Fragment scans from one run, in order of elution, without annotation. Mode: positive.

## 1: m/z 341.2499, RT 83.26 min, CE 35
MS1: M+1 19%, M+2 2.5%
BEGIN PEAKS
"334.0258","4"
"325.3908","100"
"324.3703","3"
"307.2878","2"
"294.2057","4"
"247.3045","4"
"225.2863","2"
END PEAKS

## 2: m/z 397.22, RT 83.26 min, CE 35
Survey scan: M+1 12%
BEGIN PEAKS
"387.9473","9"
"383.3277","5"
"380.0807","14"
"379.2644","100"
"355.2827","4"
"354.3276","8"
"351.2716","3"
"337.1043","3"
"327.3819","7"
"321.3018","8"
"313.2478","3"
"296.3347","2"
"295.1861","10"
"293.1791","3"
"271.2048","5"
"267.1328","4"
"232.9471","4"
"215.1936","3"
"193.0810","5"
"133.1625","2"
END PEAKS

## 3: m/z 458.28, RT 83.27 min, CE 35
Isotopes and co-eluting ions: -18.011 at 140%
BEGIN PEAKS
"441.4202","75"
"440.2330","100"
"439.2698","14"
"416.8775","29"
"412.2327","54"
"411.2815","18"
"409.2592","37"
"398.2128","19"
"391.3524","25"
"383.0376","12"
"378.2078","19"
"369.3118","20"
"367.0269","12"
"342.1453","12"
"314.2651","13"
"295.1030","22"
"266.9799","21"
"212.1952","21"
"211.1323","12"
"195.2257","17"
"182.9268","19"
"179.1081","19"
END PEAKS

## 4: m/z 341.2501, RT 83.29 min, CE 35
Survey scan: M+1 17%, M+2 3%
BEGIN PEAKS
"323.2865","100"
"247.2717","4"
"161.0129","2"
END PEAKS

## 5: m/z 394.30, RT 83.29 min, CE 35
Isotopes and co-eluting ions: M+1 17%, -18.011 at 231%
BEGIN PEAKS
"377.1979","63"
"376.4395","100"
"375.0677","7"
"363.1794","12"
"359.2462","24"
"345.0234","20"
"341.3470","58"
"339.0433","11"
"327.1545","6"
"323.2859","5"
"294.2554","6"
"280.9479","13"
"266.2382","10"
"247.0115","5"
"238.1698","5"
"236.9034","7"
"225.2860","7"
"212.2197","9"
"203.0917","7"
"167.9935","15"
"143.0361","8"
"124.0457","12"
END PEAKS

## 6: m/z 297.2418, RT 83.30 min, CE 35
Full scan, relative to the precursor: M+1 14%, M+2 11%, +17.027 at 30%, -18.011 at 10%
BEGIN PEAKS
"279.1871","100"
"261.2963","5"
"239.1652","6"
"237.2294","3"
"233.2501","3"
"211.2219","2"
"197.1622","5"
"183.0461","3"
"169.2033","2"
"139.0681","2"
END PEAKS

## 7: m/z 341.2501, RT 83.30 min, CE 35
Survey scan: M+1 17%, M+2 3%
BEGIN PEAKS
"325.2389","100"
"307.3398","6"
"297.2920","2"
"247.2123","2"
END PEAKS

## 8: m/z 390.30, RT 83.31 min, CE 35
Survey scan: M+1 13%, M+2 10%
BEGIN PEAKS
"372.9471","2"
"359.0779","2"
"355.3511","2"
"341.3397","100"
END PEAKS

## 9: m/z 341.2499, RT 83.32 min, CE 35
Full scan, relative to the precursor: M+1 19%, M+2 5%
BEGIN PEAKS
"323.2678","100"
"247.2986","4"
END PEAKS

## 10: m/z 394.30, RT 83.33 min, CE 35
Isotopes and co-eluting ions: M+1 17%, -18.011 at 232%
BEGIN PEAKS
"377.0779","3"
"376.3408","57"
"365.9895","8"
"363.6535","3"
"358.9736","4"
"349.0999","18"
"341.3268","100"
"336.0602","3"
"323.3912","5"
"310.2884","13"
"302.1613","14"
"301.0925","4"
"263.8540","9"
"214.7845","4"
"207.1486","14"
"190.0108","10"
"172.8829","6"
"171.1403","6"
"168.1857","5"
"165.0557","4"
END PEAKS

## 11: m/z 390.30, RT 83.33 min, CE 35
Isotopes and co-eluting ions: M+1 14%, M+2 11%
BEGIN PEAKS
"373.1081","2"
"372.1804","2"
"358.8642","4"
"341.3145","100"
END PEAKS

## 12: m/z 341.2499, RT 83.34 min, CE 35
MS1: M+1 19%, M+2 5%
BEGIN PEAKS
"324.2988","100"
"323.3608","11"
"311.1920","6"
"306.3390","5"
"296.2936","3"
"293.2251","10"
"248.1961","3"
"232.1779","2"
"184.0040","2"
"147.9757","2"
"109.0291","2"
END PEAKS

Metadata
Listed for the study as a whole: food metagenome, blank sample
Acquired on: LTQ-FT (Thermo Fisher Scientific)
Sample: organism: food metagenome; food: Yogurt
Title: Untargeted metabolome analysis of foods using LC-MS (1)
